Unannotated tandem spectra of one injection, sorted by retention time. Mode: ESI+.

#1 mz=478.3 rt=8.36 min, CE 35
# VERY STRONG
436.5, 437.2, 459.9, 462.7
# STRONG
430.9, 433.0, 437.9, 442.1, 454.1, 455.1
# MEDIUM
342.9, 392.8, 401.2, 407.7, 418.9, 443.3, 455.8, 464.2

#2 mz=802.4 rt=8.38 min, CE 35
# VERY STRONG
369.1, 477.2, 584.5, 585.5
# STRONG
369.8, 476.2, 583.6
# MEDIUM
261.2, 261.8, 368.1, 475.4, 582.4, 691.3, 692.8
# WEAK
471.3, 474.3, 478.0, 581.5

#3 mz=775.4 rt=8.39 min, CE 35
# VERY STRONG
628.4, 647.1, 728.7

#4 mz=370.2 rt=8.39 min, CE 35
# VERY STRONG
328.9
# STRONG
325.2, 351.3, 352.1, 355.0
# MEDIUM
267.4, 271.5, 281.2, 307.2, 308.3, 311.5, 324.1, 326.0, 329.7, 333.7, 347.1, 353.0, 354.1

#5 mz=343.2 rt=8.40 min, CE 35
# VERY STRONG
325.1
# STRONG
297.2, 298.4, 301.9
# MEDIUM
235.3, 261.8, 262.5, 283.1, 286.6, 301.0, 303.1, 311.1, 315.0, 327.2
# WEAK
100.8, 119.1, 145.3, 228.9

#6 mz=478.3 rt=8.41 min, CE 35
# VERY STRONG
437.7, 459.8, 460.8
# STRONG
356.2, 432.0, 436.3, 443.3, 454.5
# MEDIUM
310.5, 386.7, 414.6, 417.2, 422.7, 428.4, 441.7, 455.9, 456.9, 463.3

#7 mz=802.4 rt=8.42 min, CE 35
# VERY STRONG
368.7, 369.6, 476.8, 477.6, 585.4
# STRONG
261.6, 475.4, 476.1, 583.9, 584.7
# MEDIUM
367.4, 582.9, 692.3
# WEAK
474.2, 579.4, 688.9, 782.8

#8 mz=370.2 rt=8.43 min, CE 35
# VERY STRONG
325.1, 329.0
# STRONG
324.0, 346.6, 351.8, 352.9
# MEDIUM
256.9, 278.2, 298.4, 307.4, 310.3, 311.4, 327.2, 330.1, 349.9, 353.9, 355.2, 370.0

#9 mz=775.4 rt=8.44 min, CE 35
# VERY STRONG
743.1

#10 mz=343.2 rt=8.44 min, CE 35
# VERY STRONG
298.0, 301.9, 325.1
# STRONG
296.9, 327.1
# MEDIUM
119.0, 147.4, 231.3, 245.0, 261.6, 264.2, 280.3, 306.8, 314.7, 323.2, 326.2, 328.1, 343.0

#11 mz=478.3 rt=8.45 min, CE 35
# VERY STRONG
406.1, 437.6, 455.9, 463.4
# STRONG
317.0, 355.2, 391.0, 422.5, 431.5, 436.7, 441.6, 458.7, 460.1, 460.9, 461.5, 464.3
# MEDIUM
289.2, 316.4

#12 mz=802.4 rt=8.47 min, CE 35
# VERY STRONG
369.0, 369.7, 477.2, 584.8
# STRONG
261.9, 476.1, 583.9, 585.5
# MEDIUM
368.3, 475.1, 582.6, 691.0, 692.3, 693.1
# WEAK
261.0, 473.7, 577.8, 782.9

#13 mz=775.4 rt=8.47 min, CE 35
# VERY STRONG
656.8, 757.8
# MEDIUM
731.8

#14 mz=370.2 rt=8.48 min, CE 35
# VERY STRONG
329.1
# STRONG
325.1, 351.7, 352.6, 355.2
# MEDIUM
154.0, 177.0, 272.5, 308.8, 324.0, 327.2, 328.4, 330.0, 335.4, 343.2, 353.3, 354.2
# WEAK
356.0

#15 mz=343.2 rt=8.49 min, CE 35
# VERY STRONG
302.0, 325.0
# STRONG
256.8, 297.0, 326.4, 327.2, 328.9
# MEDIUM
119.0, 174.1, 273.2, 280.2, 287.0, 298.2, 302.9, 314.9, 319.9, 327.8, 334.4

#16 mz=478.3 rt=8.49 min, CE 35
# VERY STRONG
432.8, 436.6, 454.5, 459.6, 461.0
# STRONG
285.1, 289.0, 418.2, 433.4, 439.9
# MEDIUM
350.0, 353.0, 363.8, 414.9, 422.1, 437.6, 443.2, 447.4

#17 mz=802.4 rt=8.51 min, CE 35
# VERY STRONG
369.7, 477.2, 585.1
# STRONG
261.8, 476.0, 584.0
# MEDIUM
368.3, 368.9, 581.1, 582.0, 583.0, 691.3, 693.0
# WEAK
472.5, 474.6, 692.3, 756.5, 782.6

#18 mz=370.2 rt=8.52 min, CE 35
# VERY STRONG
325.0, 329.0
# STRONG
351.9, 353.1, 354.9
# MEDIUM
280.0, 285.2, 297.8, 306.9, 312.2, 324.1, 326.1, 327.3, 329.8, 341.8, 342.8, 353.9
# WEAK
205.7

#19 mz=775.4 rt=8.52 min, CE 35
# VERY STRONG
649.5, 698.6, 729.4
# STRONG
351.3

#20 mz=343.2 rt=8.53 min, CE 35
# VERY STRONG
325.0
# STRONG
297.0, 302.1, 334.1
# MEDIUM
144.2, 172.2, 234.4, 261.4, 280.8, 298.1, 299.0, 301.4, 305.2, 320.0, 325.9, 328.2, 329.1, 342.8

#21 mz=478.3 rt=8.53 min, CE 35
# VERY STRONG
436.8, 460.0, 463.0
# STRONG
386.1, 432.1, 433.2, 437.9, 455.6, 460.9
# MEDIUM
288.7, 342.5, 382.1, 420.8, 421.4, 427.1, 444.7, 449.0, 450.1

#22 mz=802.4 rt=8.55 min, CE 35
# VERY STRONG
369.5, 476.7, 477.5, 585.3
# STRONG
261.7, 475.9, 583.7, 584.5
# MEDIUM
367.9, 368.5, 474.8, 582.6, 692.9
# WEAK
260.9, 581.8, 691.9, 721.5, 785.7

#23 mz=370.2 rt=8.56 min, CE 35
# VERY STRONG
324.9, 329.0
# STRONG
353.1, 354.9
# MEDIUM
272.2, 276.2, 278.0, 280.3, 282.2, 290.0, 306.7, 325.8, 327.2, 329.9, 343.0, 346.6, 352.0, 354.0

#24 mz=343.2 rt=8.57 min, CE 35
# VERY STRONG
325.1
# STRONG
297.2, 301.9, 328.2
# MEDIUM
113.0, 261.6, 298.1, 301.0, 315.8, 319.4, 320.5, 327.1, 329.0, 333.9
# WEAK
231.5, 283.1, 303.0, 342.8

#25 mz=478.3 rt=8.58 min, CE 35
# VERY STRONG
436.8, 454.6, 460.0, 460.7
# STRONG
383.9, 388.8, 397.9, 422.8, 430.4, 432.0, 433.4, 436.0, 441.8, 462.0, 463.2
# MEDIUM
405.9, 420.8, 446.1

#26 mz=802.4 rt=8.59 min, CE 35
# VERY STRONG
369.0, 369.7, 476.7, 477.5, 584.0, 584.7
# STRONG
261.5, 585.5
# MEDIUM
262.2, 367.5, 368.4, 473.8, 475.6, 582.7, 692.1
# WEAK
474.6, 581.5, 784.0

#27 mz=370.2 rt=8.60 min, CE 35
# VERY STRONG
328.9, 352.0
# STRONG
324.1, 325.2, 326.9, 355.0, 356.1
# MEDIUM
300.2, 308.1, 309.2, 310.1, 311.1, 333.9, 346.2, 347.3, 353.0, 353.8, 369.9

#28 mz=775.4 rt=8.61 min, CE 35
# VERY STRONG
702.3
# MEDIUM
616.5, 739.4

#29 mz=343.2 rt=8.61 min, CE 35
# VERY STRONG
297.2, 298.2, 325.0, 327.0, 328.1
# STRONG
261.9, 288.9, 301.3, 302.0, 306.9, 326.0, 329.1
# MEDIUM
128.0, 163.2, 199.4, 299.1, 331.9, 334.5

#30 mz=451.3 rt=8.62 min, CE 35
# VERY STRONG
409.8, 432.9
# STRONG
405.0, 435.9
# MEDIUM
147.2, 201.0, 279.5, 323.2, 365.9, 383.4, 421.0, 428.8, 433.9, 436.8, 438.3
# WEAK
150.8

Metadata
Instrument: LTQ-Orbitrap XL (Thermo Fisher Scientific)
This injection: blank injection
Project: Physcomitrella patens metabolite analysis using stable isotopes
